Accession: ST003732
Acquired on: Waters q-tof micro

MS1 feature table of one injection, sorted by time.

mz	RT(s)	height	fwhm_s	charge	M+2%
149.024	315	2.8e3	7	-	-
802.576	315	2.7e3	2	1	-
912.651	315	1.7e3	2	-	-
665.453	315	1.3e3	4	-	-
782.613	316	2.8e3	2	-	-
834.623	316	2.2e3	2	-	-
854.633	316	1.5e3	2	-	-
820.606	316	1.0e4	1	-	-
852.581	316	5.4e3	1	1	28
784.625	316	4.8e3	1	-	-
825.654	316	3.6e3	3	-	-
846.664	316	4.9e3	3	1	-
808.616	316	3.5e3	3	-	-
844.603	316	2.2e3	3	-	-
895.572	316	2.0e3	3	-	-
777.549	316	1.6e3	3	-	-
814.553	316	1.5e3	3	-	-
872.609	316	1.4e3	2	-	-
705.561	316	1.1e4	6	-	-
776.556	316	4.9e3	3	1	-
886.630	316	3.7e3	2	1	19
613.555	316	2.1e3	2	-	-
563.540	316	1.9e3	3	1	-
894.569	316	1.6e3	2	-	-
878.588	317	1.0e4	2	1	17
904.603	317	2.7e3	3	1	17
807.626	317	2.1e3	1	-	-
727.556	317	1.7e3	2	-	-
829.579	317	1.3e3	3	-	-
788.528	317	3.2e3	1	-	-
821.590	317	3.2e3	1	-	-
731.576	317	2.1e3	5	-	-
808.586	317	1.6e3	1	-	-
678.545	317	5.5e3	3	1	-
744.566	317	2.9e3	2	-	-
840.563	317	2.8e3	5	1	46
793.621	317	2.2e3	2	-	-
811.102	317	1.9e3	5	-	-
730.594	317	1.6e3	1	-	-
823.632	317	1.1e4	3	-	-
761.617	317	6.2e3	2	-	-
841.557	317	1.5e3	2	-	-
834.544	318	2.1e3	1	1	-
799.595	318	9.0e3	2	-	-
807.633	318	2.6e3	2	-	-
808.631	318	2.5e3	2	-	-
748.620	318	2.1e3	2	-	-
789.001	318	1.8e3	2	-	-
879.576	318	1.5e3	2	-	-
789.748	318	1.4e3	2	-	-
732.573	318	8.5e3	2	-	-
804.589	318	4.1e3	2	1	-
848.618	318	1.4e3	3	-	-
827.638	319	5.6e3	4	-	-
554.551	319	3.1e3	2	1	-
794.567	319	1.3e3	1	-	-
800.560	319	7.0e3	3	1	22
337.274	319	3.3e3	3	-	-
763.116	319	2.7e3	1	-	-
763.266	319	1.8e3	2	2	-
763.911	319	1.4e3	2	-	-
806.599	319	1.4e3	1	-	-
623.369	320	3.2e3	2	1	-
679.432	320	8.0e3	3	1	17
794.589	320	2.7e3	1	1	-
1178.386	320	2.2e3	2	2	-
798.095	320	1.9e3	3	-	-
506.357	320	1.4e3	2	-	-
758.565	320	4.4e3	3	-	-
789.534	320	2.7e3	6	-	-
601.519	320	2.3e3	6	-	-
740.559	320	1.4e3	3	-	-
732.557	320	3.7e3	5	1	-
774.591	320	1.5e3	3	-	-
853.571	320	1.4e3	2	-	-
1191.398	320	3.4e3	4	2	-
788.377	320	1.4e3	5	-	-
789.445	321	2.7e3	3	2	-
1192.893	321	2.3e3	5	1	-
385.274	321	2.3e3	3	1	-
807.593	321	2.2e3	2	2	-
789.372	321	1.5e3	6	-	-
413.791	321	1.4e3	2	2	-
629.551	321	7.1e3	3	1	-
1192.404	321	3.7e3	5	1	-
790.457	321	2.4e3	1	-	-
789.752	321	1.8e3	2	3	-
703.559	321	1.5e3	3	-	-
792.554	321	1.1e4	3	1	8
767.579	321	2.0e3	2	-	-
811.093	321	2.5e3	3	-	-
808.588	321	1.5e3	3	-	-
813.597	322	2.8e3	4	-	-
880.590	322	2.2e3	3	-	-
776.561	322	1.7e3	3	1	-
946.576	322	1.6e3	4	-	-
747.598	322	5.2e3	3	-	-
848.644	322	4.7e3	2	-	-
801.558	323	3.0e3	3	1	-
660.558	323	1.3e3	3	-	-
917.692	323	1.3e3	2	-	-
807.633	323	6.2e3	3	-	-
828.586	323	4.1e3	3	-	-
833.652	323	7.6e3	6	-	-
872.684	323	2.5e3	1	-	-
879.593	323	6.1e3	5	-	-
916.679	323	2.6e3	2	1	-
850.671	323	1.9e3	3	-	-
774.581	323	1.7e3	1	-	-
758.586	324	4.3e3	2	-	-
808.632	324	4.3e3	3	-	-
818.648	324	2.6e3	6	-	-
875.680	324	1.5e3	2	-	-
852.586	324	9.1e3	4	1	26
849.627	324	4.7e3	2	-	-
717.556	324	1.4e3	3	-	-
548.540	324	7.8e3	2	1	5
904.603	324	4.4e3	4	1	23
588.534	324	3.1e3	2	1	13
759.568	324	1.6e3	3	-	-
898.695	324	1.4e3	3	-	-
696.650	324	5.0e3	2	1	-
757.590	324	4.9e3	5	-	-
848.607	324	3.1e3	1	-	-
551.875	324	2.4e3	2	-	-
338.343	324	1.8e3	2	-	-
874.665	324	3.8e3	3	-	-
604.510	324	1.9e3	2	-	-
575.508	324	1.7e3	2	1	-
663.581	324	1.4e3	1	-	-
809.620	324	1.4e3	4	-	-
566.541	324	1.3e3	2	-	-
758.577	325	3.3e3	2	-	-
631.466	325	2.2e3	2	1	-
338.340	325	1.7e3	5	-	-
891.662	325	1.6e3	3	-	-
834.653	325	4.5e3	6	1	-
551.377	325	3.2e3	4	-	-
615.495	325	3.1e3	3	1	-
149.024	325	3.1e3	6	-	-
853.645	325	2.8e3	2	-	-
708.508	325	2.2e3	3	1	-
102.128	325	2.0e3	4	-	-
631.472	325	1.9e3	3	1	-
793.581	325	1.6e3	2	-	-
731.580	325	1.4e3	2	-	-
782.604	325	1.0e4	5	1	-
641.512	325	8.0e3	2	1	12
657.487	325	6.6e3	2	1	22
683.502	325	2.5e3	2	1	-
891.675	325	1.5e3	4	-	-
636.556	325	9.8e3	3	1	15
874.632	325	2.2e3	2	-	-
792.592	325	1.7e3	2	-	-
808.609	325	1.6e3	1	-	-
850.593	325	1.3e3	3	-	-
549.553	325	1.3e3	1	-	-
667.526	326	3.9e3	2	1	-
888.642	326	3.6e3	2	1	-
802.560	326	2.1e3	2	1	-
363.292	326	1.9e3	3	1	-
665.484	326	1.5e3	2	-	-
664.589	326	1.5e3	2	-	-
852.646	326	4.5e3	3	-	-
870.629	326	3.5e3	2	1	-
619.529	326	3.5e3	3	1	-
792.578	326	2.6e3	1	-	-
363.287	326	2.0e3	1	-	-
645.543	326	2.0e3	3	-	-
653.555	326	1.9e3	2	-	-
665.465	326	1.3e3	3	-	-
794.570	326	6.5e3	3	1	-
776.554	326	6.4e3	2	1	27
662.573	326	6.2e3	3	1	-
791.556	326	2.6e3	5	-	-
771.588	326	1.6e3	1	-	-
646.555	326	1.4e3	3	-	-
816.554	326	1.3e3	4	-	-
627.535	326	5.0e3	2	1	-
767.583	326	2.0e3	2	-	-
838.692	326	1.6e3	1	-	-
653.546	326	1.4e3	2	-	-
766.570	326	3.9e3	2	-	-
800.622	326	3.7e3	3	-	-
631.564	326	2.9e3	3	1	-
759.523	326	2.0e3	1	-	-
644.561	326	1.9e3	1	-	-
385.272	326	1.3e3	3	-	-
764.519	327	5.3e3	6	-	-
613.558	327	2.2e3	2	-	-
311.236	327	2.0e3	2	-	-
779.611	327	1.7e3	4	-	-
364.259	327	1.4e3	2	-	-
837.683	327	5.1e3	3	-	-
804.636	327	4.8e3	4	1	-
739.526	327	1.4e3	2	1	-
843.658	327	2.7e3	7	-	-
765.527	327	2.5e3	6	-	-
758.510	327	7.3e3	4	-	-
810.642	327	1.7e3	2	-	-
